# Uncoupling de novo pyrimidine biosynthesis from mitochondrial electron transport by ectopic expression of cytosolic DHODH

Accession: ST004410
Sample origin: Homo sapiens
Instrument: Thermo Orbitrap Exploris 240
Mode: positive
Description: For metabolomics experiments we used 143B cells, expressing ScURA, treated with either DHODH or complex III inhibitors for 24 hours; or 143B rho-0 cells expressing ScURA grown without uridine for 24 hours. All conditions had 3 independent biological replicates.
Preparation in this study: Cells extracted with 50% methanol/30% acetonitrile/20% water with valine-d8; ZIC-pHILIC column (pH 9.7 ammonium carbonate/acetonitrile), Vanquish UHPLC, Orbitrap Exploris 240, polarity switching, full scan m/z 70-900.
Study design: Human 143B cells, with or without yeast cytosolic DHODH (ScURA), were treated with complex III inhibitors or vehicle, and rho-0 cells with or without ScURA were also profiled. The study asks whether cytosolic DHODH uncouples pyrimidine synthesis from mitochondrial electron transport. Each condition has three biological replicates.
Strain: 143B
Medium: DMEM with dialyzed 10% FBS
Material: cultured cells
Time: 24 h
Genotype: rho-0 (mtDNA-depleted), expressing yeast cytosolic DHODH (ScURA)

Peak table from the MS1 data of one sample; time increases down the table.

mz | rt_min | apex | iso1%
284.197 | 7.81 | 8.3e4 | -
86.060 | 7.83 | 1.2e6 | -
346.047 | 7.83 | 5.6e5 | 14
869.610 | 7.83 | 3.3e5 | -
365.105 | 7.83 | 2.8e5 | -
541.161 | 7.83 | 1.7e5 | -
69.033 | 7.83 | 1.3e5 | -
136.062 | 7.83 | 1.3e5 | -
191.111 | 7.83 | 1.0e5 | -
147.087 | 7.83 | 8.8e4 | -
148.065 | 7.84 | 5.2e5 | -
272.172 | 7.84 | 5.0e5 | -
233.077 | 7.84 | 3.1e5 | -
304.114 | 7.84 | 1.9e5 | -
511.064 | 7.84 | 1.7e5 | -
344.228 | 7.84 | 1.7e5 | -
315.158 | 7.84 | 1.5e5 | -
212.053 | 7.84 | 1.4e5 | -
820.223 | 7.84 | 9.4e4 | -
190.068 | 7.84 | 8.1e4 | -
523.147 | 7.86 | 6.2e5 | 22
227.114 | 7.86 | 4.2e5 | -
169.058 | 7.86 | 3.6e5 | -
545.129 | 7.86 | 3.0e5 | -
417.270 | 7.86 | 1.9e5 | -
199.169 | 7.86 | 9.8e4 | -
378.285 | 7.86 | 9.6e4 | -
210.134 | 7.86 | 9.3e4 | -
185.071 | 7.88 | 1.2e6 | -
234.077 | 7.88 | 2.1e5 | -
490.177 | 7.88 | 1.7e5 | -
395.119 | 7.88 | 1.6e5 | -
198.052 | 7.89 | 6.4e5 | -
101.060 | 7.89 | 5.1e5 | -
329.193 | 7.89 | 3.0e5 | -
131.034 | 7.89 | 2.7e5 | -
214.099 | 7.89 | 2.3e5 | -
245.007 | 7.89 | 2.0e5 | -
240.144 | 7.89 | 1.8e5 | -
706.213 | 7.89 | 1.7e5 | -
263.087 | 7.89 | 1.5e5 | -
547.077 | 7.89 | 1.2e5 | -
352.124 | 7.89 | 1.2e5 | -
238.045 | 7.91 | 6.9e5 | -
149.057 | 7.91 | 4.6e5 | -
333.177 | 7.91 | 3.6e5 | -
427.231 | 7.91 | 3.6e5 | -
351.033 | 7.91 | 3.3e5 | -
185.116 | 7.91 | 2.5e5 | -
338.182 | 7.91 | 2.3e5 | -
359.148 | 7.91 | 2.3e5 | -
425.044 | 7.91 | 1.9e5 | -
431.119 | 7.91 | 1.9e5 | -
535.121 | 7.91 | 1.4e5 | -
100.112 | 7.91 | 1.4e5 | -
85.028 | 7.91 | 1.2e5 | -
421.111 | 7.92 | 9.2e5 | -
148.056 | 7.92 | 7.8e5 | -
786.601 | 7.92 | 2.1e5 | -
331.126 | 7.92 | 2.0e5 | -
353.109 | 7.94 | 5.7e5 | -
209.139 | 7.94 | 4.0e5 | -
696.205 | 7.94 | 2.8e5 | -
604.177 | 7.94 | 2.3e5 | -
168.123 | 7.94 | 1.2e5 | -
315.168 | 7.95 | 3.5e5 | -
284.170 | 7.95 | 2.9e5 | -
238.128 | 7.95 | 1.7e5 | -
98.984 | 7.97 | 9.6e5 | -
91.785 | 7.97 | 7.2e5 | -
263.054 | 7.97 | 3.2e5 | -
183.161 | 7.97 | 1.9e5 | -
184.107 | 7.98 | 1.2e6 | -
396.165 | 7.98 | 1.0e6 | -
60.044 | 7.98 | 3.8e5 | -
367.113 | 7.98 | 3.0e5 | -
88.039 | 7.98 | 2.9e5 | -
254.160 | 7.98 | 1.9e5 | -
60.081 | 7.98 | 1.4e5 | -
561.196 | 8.00 | 7.7e5 | -
592.161 | 8.00 | 3.5e5 | -
572.187 | 8.01 | 9.4e5 | -
195.123 | 8.01 | 8.9e5 | -
91.785 | 8.01 | 8.7e5 | -
226.926 | 8.01 | 6.4e5 | -
733.271 | 8.01 | 6.1e5 | -
386.113 | 8.01 | 4.7e5 | -
641.738 | 8.01 | 3.7e5 | -
395.099 | 8.01 | 2.4e5 | -
71.073 | 8.01 | 1.9e5 | -
477.646 | 8.01 | 1.8e5 | -
61.134 | 8.03 | 5.2e5 | -
339.108 | 8.03 | 3.2e5 | -
63.092 | 8.03 | 2.7e5 | -
486.632 | 8.03 | 2.5e5 | -
80.974 | 8.03 | 1.6e5 | -
480.654 | 8.05 | 4.5e5 | -
367.106 | 8.05 | 3.6e5 | -
652.729 | 8.05 | 3.1e5 | -
561.697 | 8.05 | 2.5e5 | -
283.175 | 8.05 | 1.8e5 | -
367.125 | 8.06 | 1.1e6 | -
184.093 | 8.06 | 3.0e5 | -
263.050 | 8.06 | 2.5e5 | -
470.144 | 8.06 | 2.5e5 | -
389.623 | 8.06 | 1.7e5 | -
297.588 | 8.08 | 7.3e5 | -
869.609 | 8.08 | 3.9e5 | -
560.217 | 8.08 | 3.8e5 | -
184.046 | 8.08 | 3.2e5 | -
184.103 | 8.08 | 2.9e5 | -
363.187 | 8.08 | 2.0e5 | -
158.165 | 8.08 | 1.8e5 | -
83.060 | 8.08 | 1.7e5 | -
377.151 | 8.09 | 7.7e5 | -
86.096 | 8.09 | 6.1e5 | -
222.029 | 8.09 | 5.3e5 | -
378.124 | 8.09 | 3.0e5 | -
207.059 | 8.09 | 2.9e5 | -
405.095 | 8.09 | 1.8e5 | -
390.125 | 8.11 | 3.7e5 | -
514.143 | 8.11 | 1.9e5 | -
456.201 | 8.11 | 1.8e5 | -
449.088 | 8.11 | 1.8e5 | -
240.143 | 8.11 | 1.6e5 | -
487.098 | 8.11 | 1.3e5 | -
119.070 | 8.11 | 1.0e5 | -
397.157 | 8.12 | 2.9e5 | -
381.104 | 8.12 | 2.6e5 | -
176.055 | 8.12 | 1.7e5 | -
473.139 | 8.12 | 1.3e5 | -
87.044 | 8.12 | 1.3e5 | -
264.048 | 8.12 | 1.2e5 | -
238.129 | 8.12 | 1.1e5 | -
112.087 | 8.12 | 1.0e5 | -
332.186 | 8.12 | 9.9e4 | -
297.242 | 8.12 | 7.8e4 | -
361.183 | 8.12 | 6.8e4 | -
600.337 | 8.14 | 2.8e5 | -
246.156 | 8.14 | 2.5e5 | -
401.216 | 8.14 | 2.1e5 | -
382.019 | 8.14 | 2.1e5 | -
308.579 | 8.14 | 2.0e5 | -
345.106 | 8.14 | 1.9e5 | -
331.077 | 8.14 | 1.1e5 | -
306.076 | 8.14 | 1.0e5 | -
220.118 | 8.14 | 8.5e4 | -
183.101 | 8.14 | 7.1e4 | -
240.171 | 8.14 | 7.0e4 | -
172.133 | 8.14 | 6.1e4 | -
218.150 | 8.15 | 3.3e5 | -
417.143 | 8.15 | 3.3e5 | -
199.144 | 8.15 | 2.1e5 | -
416.112 | 8.15 | 1.6e5 | -
531.137 | 8.15 | 1.5e5 | -
535.121 | 8.15 | 1.4e5 | -
344.228 | 8.15 | 1.3e5 | -
170.096 | 8.15 | 1.2e5 | -
400.244 | 8.15 | 1.0e5 | -
223.129 | 8.15 | 9.7e4 | -
684.203 | 8.15 | 7.1e4 | -
242.158 | 8.15 | 6.4e4 | -
417.271 | 8.17 | 1.2e6 | 18
254.160 | 8.17 | 1.2e5 | -
352.055 | 8.17 | 1.1e5 | -
178.123 | 8.17 | 9.5e4 | -
282.155 | 8.17 | 7.6e4 | -
172.097 | 8.17 | 7.2e4 | -
330.073 | 8.19 | 8.0e5 | -
176.103 | 8.19 | 5.6e5 | -
544.275 | 8.19 | 5.4e5 | -
159.076 | 8.19 | 2.2e5 | -
100.039 | 8.19 | 1.8e5 | -
284.033 | 8.19 | 1.7e5 | -
169.058 | 8.19 | 1.5e5 | -
375.091 | 8.19 | 1.4e5 | -
156.981 | 8.19 | 9.9e4 | -
89.107 | 8.19 | 8.0e4 | -
129.139 | 8.19 | 7.7e4 | -
244.166 | 8.19 | 6.6e4 | -
98.060 | 8.19 | 6.3e4 | -
541.161 | 8.19 | 6.2e4 | -
548.172 | 8.20 | 3.0e5 | 23
250.051 | 8.20 | 2.8e5 | -
572.296 | 8.20 | 2.0e5 | -
348.071 | 8.20 | 1.6e5 | -
568.185 | 8.20 | 1.5e5 | -
519.179 | 8.20 | 1.3e5 | -
380.301 | 8.20 | 8.2e4 | -
394.316 | 8.20 | 6.6e4 | -
582.211 | 8.22 | 2.6e5 | 27
228.037 | 8.22 | 1.8e5 | -
192.024 | 8.22 | 1.2e5 | -
358.164 | 8.22 | 8.2e4 | -
312.165 | 8.22 | 8.1e4 | -
357.253 | 8.22 | 7.3e4 | -
198.085 | 8.22 | 7.2e4 | -
315.159 | 8.23 | 1.1e5 | -
777.033 | 8.23 | 8.2e4 | -
310.113 | 8.23 | 7.1e4 | -
610.233 | 8.25 | 2.1e5 | -
400.051 | 8.25 | 2.0e5 | -
576.194 | 8.25 | 1.6e5 | 30
212.089 | 8.25 | 1.5e5 | -
414.165 | 8.25 | 8.9e4 | -
324.046 | 8.25 | 7.6e4 | -
173.021 | 8.26 | 1.0e6 | -
358.122 | 8.26 | 2.7e5 | -
362.212 | 8.26 | 2.2e5 | -
72.081 | 8.26 | 1.6e5 | -
293.084 | 8.26 | 1.4e5 | -
305.146 | 8.26 | 8.4e4 | -
106.086 | 8.26 | 8.3e4 | -
538.078 | 8.26 | 7.6e4 | -
101.060 | 8.26 | 6.6e4 | -
355.012 | 8.28 | 4.2e5 | 11
336.140 | 8.28 | 3.2e5 | 15
490.177 | 8.28 | 2.1e5 | -
276.167 | 8.28 | 1.6e5 | -
302.064 | 8.28 | 1.5e5 | -
284.053 | 8.28 | 1.0e5 | -
333.169 | 8.28 | 8.5e4 | -
466.244 | 8.28 | 8.0e4 | -
226.927 | 8.28 | 6.7e4 | -
376.993 | 8.28 | 6.4e4 | -
561.135 | 8.28 | 6.4e4 | -
378.069 | 8.29 | 6.9e5 | 9
148.097 | 8.29 | 5.3e5 | -
442.186 | 8.29 | 2.1e5 | -
359.007 | 8.29 | 1.4e5 | -
707.222 | 8.29 | 8.6e4 | -
406.091 | 8.29 | 8.4e4 | -
456.208 | 8.29 | 8.0e4 | -
489.115 | 8.29 | 8.0e4 | -
267.195 | 8.29 | 6.3e4 | -
134.045 | 8.31 | 6.1e5 | -
315.080 | 8.31 | 2.5e5 | -
98.984 | 8.31 | 2.4e5 | -
263.087 | 8.31 | 9.8e4 | -
356.087 | 8.31 | 9.6e4 | -
572.065 | 8.31 | 7.7e4 | -
178.009 | 8.31 | 6.9e4 | -
195.003 | 8.33 | 6.2e5 | -
250.093 | 8.33 | 6.1e5 | 14
388.999 | 8.33 | 1.8e5 | -
367.017 | 8.33 | 1.5e5 | -
345.035 | 8.33 | 1.4e5 | -
272.980 | 8.33 | 8.7e4 | -
320.079 | 8.33 | 8.4e4 | -
250.998 | 8.33 | 7.6e4 | -
354.123 | 8.33 | 6.5e4 | -
298.097 | 8.34 | 4.3e5 | 14
216.985 | 8.34 | 2.7e5 | -
834.139 | 8.34 | 1.5e5 | -
131.070 | 8.34 | 1.2e5 | -
230.991 | 8.34 | 1.0e5 | -
774.916 | 8.34 | 7.4e4 | -
99.786 | 8.34 | 7.3e4 | -
841.702 | 8.36 | 1.7e5 | 81
187.001 | 8.36 | 7.2e4 | -
777.495 | 8.36 | 6.2e4 | -
224.113 | 8.36 | 6.1e4 | -
381.080 | 8.37 | 2.0e5 | 20
776.955 | 8.37 | 8.5e4 | -
134.045 | 8.39 | 7.1e5 | -
205.082 | 8.39 | 3.2e5 | -
163.060 | 8.39 | 1.5e5 | -
275.135 | 8.39 | 1.5e5 | -
257.153 | 8.39 | 9.9e4 | -
246.079 | 8.39 | 9.8e4 | -
791.155 | 8.39 | 8.3e4 | -
448.166 | 8.39 | 7.7e4 | -
776.878 | 8.39 | 6.6e4 | -
780.103 | 8.39 | 6.2e4 | -
388.181 | 8.40 | 2.8e5 | 15
476.161 | 8.40 | 1.4e5 | -
191.111 | 8.40 | 1.1e5 | -
842.286 | 8.40 | 9.1e4 | -
247.129 | 8.40 | 7.5e4 | -
117.066 | 8.40 | 6.6e4 | -
489.193 | 8.40 | 6.4e4 | -
276.119 | 8.42 | 1.1e6 | 10
325.113 | 8.42 | 3.3e5 | -
652.053 | 8.42 | 2.8e5 | 21
186.078 | 8.42 | 2.5e5 | -
841.868 | 8.42 | 2.3e5 | -
446.187 | 8.42 | 1.5e5 | -
162.998 | 8.42 | 1.3e5 | -
325.043 | 8.42 | 1.3e5 | -
777.263 | 8.42 | 1.1e5 | -
99.055 | 8.42 | 8.8e4 | -
813.138 | 8.42 | 7.0e4 | -
234.077 | 8.43 | 1.1e6 | -
343.124 | 8.43 | 5.0e5 | 13
206.139 | 8.43 | 4.0e5 | 11
760.586 | 8.43 | 1.9e5 | 40
315.059 | 8.43 | 1.4e5 | -
313.176 | 8.43 | 9.2e4 | -
674.035 | 8.43 | 9.1e4 | -
216.066 | 8.43 | 8.9e4 | -
732.554 | 8.43 | 8.0e4 | -
741.127 | 8.43 | 7.8e4 | -
777.418 | 8.43 | 7.3e4 | -
314.269 | 8.43 | 6.8e4 | -
755.142 | 8.43 | 6.3e4 | -
360.150 | 8.45 | 3.9e5 | -
187.071 | 8.45 | 2.6e5 | -
841.952 | 8.45 | 1.4e5 | -
193.134 | 8.45 | 8.5e4 | -
193.008 | 8.45 | 7.8e4 | -
282.118 | 8.45 | 7.5e4 | -
282.035 | 8.45 | 7.1e4 | -
646.046 | 8.45 | 7.1e4 | -
376.053 | 8.45 | 6.7e4 | -
204.087 | 8.46 | 9.7e5 | 9
625.116 | 8.46 | 7.0e5 | 23
405.010 | 8.46 | 2.9e5 | -
422.036 | 8.46 | 2.6e5 | -
777.186 | 8.46 | 1.7e5 | -
293.098 | 8.46 | 1.7e5 | -
138.055 | 8.46 | 1.2e5 | -
395.109 | 8.46 | 9.0e4 | -
841.107 | 8.46 | 8.1e4 | -
256.166 | 8.46 | 6.2e4 | -
784.053 | 8.46 | 6.1e4 | -
237.996 | 8.46 | 6.1e4 | -
212.099 | 8.48 | 4.6e5 | -
260.053 | 8.48 | 3.3e5 | -
67.566 | 8.48 | 3.0e5 | -
819.125 | 8.48 | 2.1e5 | 32
214.099 | 8.48 | 1.7e5 | -
198.007 | 8.48 | 7.6e4 | -
778.087 | 8.48 | 6.3e4 | -
213.095 | 8.50 | 2.0e5 | -
777.110 | 8.50 | 1.7e5 | -
423.079 | 8.50 | 1.6e5 | -
800.069 | 8.50 | 8.9e4 | -
132.077 | 8.50 | 8.5e4 | -
519.127 | 8.50 | 7.7e4 | -
426.992 | 8.50 | 7.4e4 | -
103.087 | 8.50 | 6.1e4 | -
615.155 | 8.51 | 3.8e5 | 28
216.014 | 8.51 | 2.2e5 | -
324.059 | 8.51 | 1.9e5 | -
234.025 | 8.51 | 1.8e5 | -
423.131 | 8.51 | 1.8e5 | -
639.073 | 8.51 | 1.6e5 | -
777.032 | 8.51 | 1.5e5 | -
404.023 | 8.51 | 1.3e5 | -
168.065 | 8.51 | 1.2e5 | -
191.066 | 8.51 | 1.1e5 | -
290.020 | 8.51 | 7.0e4 | -
777.341 | 8.51 | 6.9e4 | -
884.221 | 8.51 | 6.5e4 | -
74.060 | 8.53 | 2.2e5 | -
841.785 | 8.53 | 1.8e5 | -
176.092 | 8.53 | 6.1e4 | -
841.618 | 8.54 | 1.8e5 | 56
214.969 | 8.54 | 1.6e5 | -
212.102 | 8.54 | 1.6e5 | -
196.080 | 8.54 | 1.3e5 | -
841.534 | 8.54 | 9.9e4 | -
114.066 | 8.54 | 8.2e4 | -
214.107 | 8.54 | 6.8e4 | -
241.155 | 8.56 | 3.6e5 | -
212.090 | 8.56 | 2.0e5 | -
259.129 | 8.56 | 1.6e5 | -
620.017 | 8.56 | 9.7e4 | -
241.031 | 8.56 | 9.1e4 | -
704.170 | 8.56 | 8.9e4 | -
637.137 | 8.56 | 7.6e4 | -
262.103 | 8.57 | 3.3e5 | 15
842.202 | 8.57 | 7.7e4 | -
237.196 | 8.57 | 7.1e4 | -
212.104 | 8.57 | 7.0e4 | -
450.019 | 8.59 | 7.7e5 | 11
299.121 | 8.59 | 3.7e5 | 17
279.686 | 8.59 | 6.7e4 | -
235.093 | 8.60 | 3.9e5 | 9
262.151 | 8.60 | 1.8e5 | -
331.002 | 8.60 | 8.3e4 | -
834.216 | 8.60 | 6.9e4 | -
285.119 | 8.62 | 2.8e5 | -
306.181 | 8.62 | 2.2e5 | 23
226.180 | 8.62 | 2.1e5 | -
472.001 | 8.62 | 1.8e5 | -
234.145 | 8.62 | 1.2e5 | -
146.165 | 8.64 | 1.0e6 | 7
122.081 | 8.64 | 4.9e5 | -
339.264 | 8.64 | 1.7e5 | -
156.991 | 8.64 | 1.6e5 | -
225.196 | 8.64 | 1.5e5 | -
217.082 | 8.64 | 1.3e5 | -
275.171 | 8.64 | 1.3e5 | -
235.080 | 8.64 | 9.6e4 | -
303.178 | 8.64 | 9.2e4 | -
190.993 | 8.65 | 5.5e5 | -
204.134 | 8.65 | 2.0e5 | -
261.156 | 8.65 | 1.8e5 | -
289.162 | 8.65 | 1.5e5 | -
